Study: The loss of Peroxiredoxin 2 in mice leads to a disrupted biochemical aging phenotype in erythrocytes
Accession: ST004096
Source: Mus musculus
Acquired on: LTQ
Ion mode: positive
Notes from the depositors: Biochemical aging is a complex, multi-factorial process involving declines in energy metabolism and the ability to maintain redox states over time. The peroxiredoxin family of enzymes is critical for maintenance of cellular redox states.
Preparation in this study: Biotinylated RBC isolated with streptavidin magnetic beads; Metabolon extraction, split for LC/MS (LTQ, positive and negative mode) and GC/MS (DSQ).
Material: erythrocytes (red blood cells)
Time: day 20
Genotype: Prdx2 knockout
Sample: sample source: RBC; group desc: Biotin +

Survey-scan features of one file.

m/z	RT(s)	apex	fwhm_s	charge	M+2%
664.2	214	1.0e4	2	-	-
603.1	214	8.4e3	2	-	-
471.1	214	7.4e3	2	-	-
445.0	214	6.2e4	3	-	-
422.1	214	2.9e4	2	-	-
399.3	214	2.5e4	2	-	-
375.4	214	2.4e4	3	-	-
413.2	214	1.8e4	4	-	-
604.0	214	1.8e4	2	-	-
609.4	214	1.8e4	3	-	-
456.2	214	1.4e4	2	-	-
437.0	214	1.2e4	4	-	-
363.9	214	1.0e4	3	-	-
471.9	214	9.5e3	5	-	-
562.1	214	9.4e3	4	-	-
440.1	214	8.6e3	3	-	-
607.8	214	7.4e3	3	-	-
460.0	214	7.2e3	6	-	-
134.2	214	5.3e4	5	-	-
289.1	214	2.8e4	5	-	-
309.2	214	2.1e4	5	-	-
444.2	214	2.0e4	2	-	-
592.7	214	1.6e4	2	-	-
610.0	214	1.4e4	4	-	-
306.0	214	1.2e4	7	-	-
340.0	214	1.0e4	5	-	-
357.3	215	4.0e4	2	-	-
311.9	215	2.7e4	4	-	-
298.0	215	2.3e4	11	-	-
357.9	215	2.1e4	3	-	-
696.3	215	2.1e4	2	1	-
281.1	215	1.6e4	7	-	-
291.1	215	1.4e4	4	-	-
430.5	215	1.4e4	2	-	-
326.4	215	9.6e3	8	-	-
334.2	215	8.6e3	3	-	-
435.5	215	7.9e3	3	-	-
348.6	215	7.1e3	3	-	-
329.5	215	3.1e4	3	-	-
137.2	215	2.0e4	10	-	-
139.1	215	1.9e4	39	-	-
465.0	215	1.8e4	4	-	-
332.9	215	1.0e4	4	-	-
387.2	215	7.9e3	4	-	-
442.2	215	7.7e3	2	-	-
364.3	215	7.1e3	6	-	-
311.0	216	2.4e4	9	-	-
271.1	216	2.1e4	7	-	-
441.3	216	8.4e3	5	-	-
349.2	216	7.5e3	2	-	-
218.1	216	4.2e4	6	-	-
265.1	216	1.3e4	8	-	-
466.2	216	9.2e3	4	-	-
411.1	217	3.4e4	9	-	-
327.1	217	2.3e4	3	-	-
141.2	217	1.8e4	5	-	-
343.2	217	1.7e4	3	-	-
305.1	217	1.5e4	3	-	-
636.1	217	1.0e4	3	-	-
388.2	217	9.6e3	4	-	-
478.0	217	8.8e3	2	-	-
344.1	217	1.2e4	4	-	-
342.3	217	1.1e4	5	-	-
410.5	218	2.2e4	5	-	-
454.0	218	1.2e4	3	-	-
332.1	218	1.2e4	9	-	-
373.2	218	6.9e3	7	-	-
404.2	218	6.8e3	2	-	-
366.5	218	6.8e3	3	-	-
189.1	218	2.7e4	6	-	-
407.3	218	1.2e4	3	-	-
310.1	218	1.2e4	17	-	-
378.1	219	2.7e4	2	-	-
377.0	219	9.4e3	2	-	-
379.2	219	5.5e4	3	1	-
381.7	219	1.4e4	2	-	-
740.3	219	1.1e4	1	1	-
463.3	219	1.0e4	2	-	-
810.8	219	9.3e3	2	-	-
486.2	219	8.2e3	3	1	-
162.1	219	1.8e4	39	-	-
170.1	220	2.6e4	39	-	-
608.0	220	9.0e3	4	-	-
431.4	220	7.4e3	5	-	-
412.7	221	1.3e4	7	-	-
389.1	221	7.4e3	3	-	-
305.0	221	1.1e4	3	-	-
360.1	222	1.7e4	2	1	-
411.7	222	3.4e4	15	-	-
398.1	222	9.8e3	3	-	-
394.4	222	5.5e4	7	-	-
319.1	222	2.3e4	2	-	-
393.2	222	9.6e3	10	-	-
378.2	222	8.6e3	2	-	-
406.5	222	8.1e3	3	-	-
784.3	222	6.8e3	2	1	-
176.1	223	3.0e4	38	-	-
408.4	223	1.4e4	23	-	-
345.2	223	8.9e3	5	-	-
372.2	223	8.9e3	3	-	-
353.2	223	7.6e3	7	-	-
329.9	223	3.0e4	12	-	-
410.1	223	1.7e4	5	-	-
462.1	223	9.5e3	4	-	-
371.1	225	1.0e4	2	-	-
425.2	225	8.0e3	3	-	-
143.2	225	3.0e4	9	-	-
160.1	225	2.5e4	9	-	-
125.2	226	1.3e4	35	-	-
425.6	226	1.0e4	2	-	-
240.0	226	4.2e4	3	-	-
121.2	226	2.1e4	16	-	-
424.2	226	1.3e4	2	-	-
414.3	226	8.0e3	6	-	-
358.2	226	7.8e3	4	-	-
321.2	226	4.0e4	2	-	-
315.3	226	3.5e4	3	-	-
453.9	226	1.5e4	6	-	-
326.3	226	1.3e4	3	-	-
409.0	226	1.1e4	5	-	-
430.2	226	7.4e3	3	-	-
370.5	226	7.2e3	4	-	-
164.1	227	5.2e4	74	-	-
315.1	227	1.7e4	3	-	-
328.2	227	1.3e4	7	-	-
453.2	227	7.9e3	2	-	-
410.5	227	1.9e4	5	-	-
118.2	227	1.8e4	22	-	-
101.2	228	5.7e4	2	-	-
163.1	228	3.8e4	30	-	-
462.2	228	2.2e4	3	-	-
132.2	228	1.6e4	37	-	-
403.2	228	8.8e3	2	-	-
378.0	229	5.1e4	2	-	-
377.0	229	3.4e4	2	-	-
376.1	229	2.8e4	2	-	-
383.2	229	2.5e4	3	-	-
379.0	229	2.2e4	2	-	-
360.2	229	1.4e4	3	-	-
361.2	229	1.3e4	3	-	-
345.1	229	8.5e3	4	-	-
382.1	229	8.1e3	5	-	-
365.1	229	7.0e3	3	-	-
259.1	229	3.2e4	3	-	-
319.0	229	2.0e4	3	-	-
421.2	229	7.3e3	3	-	-
381.2	229	7.3e3	3	-	-
445.2	229	2.7e4	2	-	-
445.9	229	2.1e4	2	-	-
237.1	229	1.4e4	15	-	-
436.7	229	8.8e3	3	-	-
428.2	229	7.9e3	2	-	-
437.6	229	6.9e3	4	-	-
452.2	230	7.9e3	2	-	-
434.1	230	1.2e4	2	-	-
432.1	230	1.1e4	2	-	-
406.3	231	9.1e3	3	-	-
333.2	231	1.1e4	12	-	-
243.1	232	2.3e4	3	-	-
426.0	232	2.0e4	9	-	-
415.3	232	1.6e4	3	-	-
408.8	232	1.6e4	4	-	-
119.1	232	1.5e4	61	-	-
467.4	232	4.4e4	2	1	-
116.2	232	1.7e4	37	-	-
719.0	232	1.6e4	3	-	-
459.0	232	1.1e4	2	1	-
474.3	232	9.4e3	3	-	-
367.3	232	9.1e3	16	-	-
411.5	233	4.3e4	25	-	-
228.0	233	2.6e4	3	-	-
138.2	233	1.4e4	39	-	-
126.2	233	1.1e4	38	-	-
345.3	233	8.0e3	7	-	-
473.4	233	7.7e3	2	-	-
318.9	234	1.9e4	2	-	-
409.5	234	1.7e4	4	-	-
336.2	234	8.1e3	14	-	-
453.2	234	7.2e3	5	-	-
282.4	234	9.0e3	3	-	-
446.1	234	8.4e3	5	-	-
446.9	234	6.8e3	2	-	-
133.1	234	2.2e4	38	-	-
412.5	234	1.9e4	5	-	-
369.3	234	1.3e4	17	-	-
436.2	234	1.2e4	2	-	-
435.2	234	7.0e3	9	-	-
211.1	235	3.9e4	3	-	-
489.4	235	3.5e4	2	-	-
296.0	235	1.8e4	14	-	-
276.1	235	1.2e4	20	-	-
437.2	235	7.9e3	3	-	-
351.2	235	7.5e3	2	-	-
518.1	235	7.2e3	6	-	-
242.1	235	2.5e4	3	-	-
349.0	235	8.3e3	3	-	-
480.9	235	7.4e3	3	-	-
244.1	236	2.6e4	3	-	-
346.1	236	1.7e4	8	-	-
409.1	236	1.3e4	5	-	-
305.1	236	1.2e4	4	-	-
425.3	236	9.2e3	8	-	-
496.4	236	8.1e3	2	-	-
352.2	236	7.4e3	11	-	-
618.9	236	9.1e3	2	1	-
406.2	236	9.0e3	4	-	-
387.2	236	8.0e3	3	-	-
445.1	236	7.9e3	3	-	-
319.9	237	5.0e4	2	-	-
321.0	237	3.8e4	2	-	-
410.9	237	3.4e4	6	-	-
303.2	237	3.3e4	2	-	-
326.2	237	2.3e4	3	-	-
304.1	237	2.0e4	3	-	-
322.3	237	1.6e4	6	-	-
403.3	237	1.1e4	5	-	-
404.2	237	1.0e4	4	-	-
302.1	237	5.1e4	2	-	-
301.1	237	4.1e4	2	-	-
318.2	237	3.4e4	2	-	-
191.1	237	2.5e4	38	-	-
413.2	237	1.7e4	2	-	-
317.0	237	1.3e4	7	-	-
414.3	237	8.2e3	6	-	-
504.3	237	6.9e3	4	-	-
416.2	237	8.3e3	25	-	-
511.4	238	4.5e4	2	1	-
227.1	238	3.8e4	5	-	-
221.1	238	2.3e4	4	-	-
190.1	238	6.1e4	3	-	-
471.0	238	5.6e4	2	1	13
172.3	238	5.0e4	21	-	-
222.0	238	3.6e4	4	-	-
518.4	238	1.2e4	1	-	-
502.9	238	1.1e4	3	-	-
423.3	238	7.2e3	4	-	-
411.9	239	2.6e4	3	-	-
245.1	239	2.2e4	15	-	-
366.2	239	1.3e4	2	-	-
272.1	239	1.8e4	38	-	-
247.1	239	1.5e4	14	-	-
412.9	239	1.3e4	4	-	-
377.1	240	9.5e3	3	-	-
230.1	240	2.6e4	5	-	-
333.0	240	1.5e4	3	-	-
408.8	240	1.4e4	4	-	-
533.3	240	2.9e4	2	-	-
534.0	240	1.6e4	2	-	-
810.9	240	1.2e4	10	-	-
536.0	240	8.7e3	4	-	-
562.1	240	8.0e3	4	-	-
111.2	240	7.7e3	8	-	-
540.3	241	1.2e4	1	1	-
525.8	241	8.0e3	3	-	-
481.5	241	7.6e3	3	-	-
535.6	241	7.2e3	3	-	-
264.1	241	1.6e4	6	-	-
337.0	241	1.2e4	6	-	-
475.6	241	8.7e3	2	-	-
349.5	241	7.5e3	5	-	-
248.1	242	1.7e4	11	-	-
156.2	242	1.4e4	6	-	-
811.4	242	9.0e3	3	-	-
358.4	242	7.7e3	3	-	-
495.9	242	8.4e3	3	1	-
834.2	242	8.3e3	2	1	-
168.1	242	6.0e4	39	-	-
114.2	242	4.8e4	92	-	-
555.9	242	1.8e4	2	1	-
453.9	242	1.2e4	14	-	-
361.2	242	1.2e4	2	-	-
359.2	243	2.5e4	3	1	-
144.2	243	1.2e4	38	-	-
146.2	243	1.6e4	38	-	-
562.1	243	1.0e4	3	1	-
503.4	243	9.3e3	2	-	-
430.2	243	7.1e3	4	-	-
650.3	244	9.4e3	2	1	-
254.1	244	4.4e4	3	-	-
269.2	244	1.9e4	11	-	-
413.3	245	1.5e4	7	-	-
408.3	245	1.1e4	10	-	-
307.1	245	1.4e4	12	-	-
453.7	245	1.2e4	3	-	-
578.2	245	7.0e3	3	-	-
390.3	246	1.1e4	12	-	-
499.0	246	9.0e3	3	1	-
356.1	246	3.7e4	2	1	-
155.1	246	3.4e4	78	-	-
358.1	246	1.3e4	3	-	-
429.3	246	7.0e3	5	-	-
599.3	247	2.0e4	3	-	-
273.1	247	1.8e4	14	-	-
154.2	247	1.2e4	35	-	-
591.1	247	9.1e3	2	-	-
453.9	247	1.4e4	4	-	-
600.1	247	1.3e4	3	-	-
352.2	247	8.7e3	6	-	-
607.4	247	7.1e3	1	-	-
328.2	248	1.5e4	3	-	-
274.1	248	1.1e4	6	-	-
277.1	248	8.5e3	12	-	-
349.2	248	8.1e3	7	-	-
270.1	248	2.6e4	2	-	-
371.2	248	8.2e3	3	-	-
370.2	248	7.8e3	5	-	-
261.1	249	1.2e4	7	-	-
621.4	249	1.5e4	1	1	-
373.3	249	1.4e4	3	-	-
368.2	249	1.5e4	3	-	-
322.0	249	9.8e3	3	-	-
387.3	249	8.8e3	8	-	-
347.1	250	2.0e4	2	-	-
257.2	250	1.8e4	5	-	-
336.2	250	1.1e4	10	-	-
394.4	250	5.2e4	5	-	-
165.0	250	4.3e4	97	-	-
253.3	250	3.7e4	3	-	-
226.1	250	2.7e4	4	-	-
576.1	250	8.6e3	2	-	-
255.1	251	4.2e4	3	-	-
405.1	251	2.1e4	2	-	-
406.1	251	1.5e4	2	-	-
643.6	251	1.2e4	3	1	22
372.3	251	1.1e4	2	-	-
435.2	251	8.6e3	3	-	-
575.0	251	7.5e3	2	-	-
404.2	251	1.3e4	3	-	-
382.3	251	7.8e3	6	-	-
365.3	251	7.6e3	3	-	-
446.1	251	6.8e3	5	-	-
390.1	252	4.5e4	2	-	-
502.0	252	9.9e3	3	-	-
381.2	252	7.1e3	3	-	-
193.1	252	2.1e4	42	-	-
392.1	252	2.1e4	4	-	-
388.2	252	1.1e4	3	-	-
410.3	252	2.5e4	8	-	-
376.2	252	1.7e4	3	-	-
630.9	252	1.5e4	4	1	-
432.2	252	1.3e4	2	1	-
447.2	252	8.0e3	3	-	-
665.4	252	7.7e3	2	-	-
504.1	252	7.3e3	2	-	-
671.1	253	5.4e4	2	1	16
593.0	253	4.5e4	2	-	-
670.1	253	2.1e4	3	-	-
345.2	253	1.2e4	16	-	-
555.2	253	7.9e3	2	-	-
437.7	253	7.6e3	3	-	-
351.1	253	7.2e3	5	-	-
372.9	253	4.8e4	2	1	-
946.1	253	1.4e4	5	-	-
650.2	253	1.2e4	3	1	-
445.2	253	9.0e3	2	-	-
433.2	254	3.0e4	2	1	-
409.7	254	1.3e4	2	-	-
405.6	254	9.6e3	3	-	-
946.6	254	8.9e3	9	-	-
492.0	254	8.6e3	2	-	-
406.3	254	8.2e3	9	-	-
678.2	254	7.6e3	2	-	-
470.2	255	7.9e3	4	-	-
353.3	255	7.3e3	3	-	-
310.1	255	1.1e4	8	-	-
435.4	255	7.1e3	2	-	-
709.4	255	7.0e3	3	1	-
666.2	256	2.9e4	2	1	19
264.2	256	1.5e4	3	-	-
479.1	256	1.3e4	2	-	-
403.2	256	9.6e3	15	-	-
811.3	256	9.6e3	4	-	-
361.3	256	7.2e3	6	-	-
371.3	256	7.2e3	4	-	-
358.1	256	7.1e3	8	-	-
333.1	256	1.2e4	2	-	-
521.2	256	1.2e4	3	1	-
157.2	257	3.7e4	52	-	-
390.2	257	2.7e4	3	-	-
355.1	257	2.2e4	3	-	-
294.1	257	1.6e4	10	-	-
389.2	257	1.5e4	3	-	-
369.4	257	1.0e4	4	-	-
394.4	258	6.0e4	9	-	-
400.4	258	1.0e4	11	-	-
415.2	258	9.6e3	5	-	-
393.1	258	9.4e3	19	-	-
370.5	258	7.3e3	5	-	-
315.1	258	2.4e4	3	-	-
439.2	258	1.0e4	23	-	-
386.3	258	8.5e3	4	-	-
496.4	258	7.6e3	2	-	-
494.4	258	6.9e3	7	-	-
148.3	258	3.3e4	21	-	-
293.2	258	1.5e4	11	-	-
678.3	258	8.7e3	3	-	-
416.1	259	1.4e4	3	-	-
425.2	259	1.2e4	5	-	-
349.1	259	8.5e3	5	-	-
436.0	259	7.4e3	6	-	-
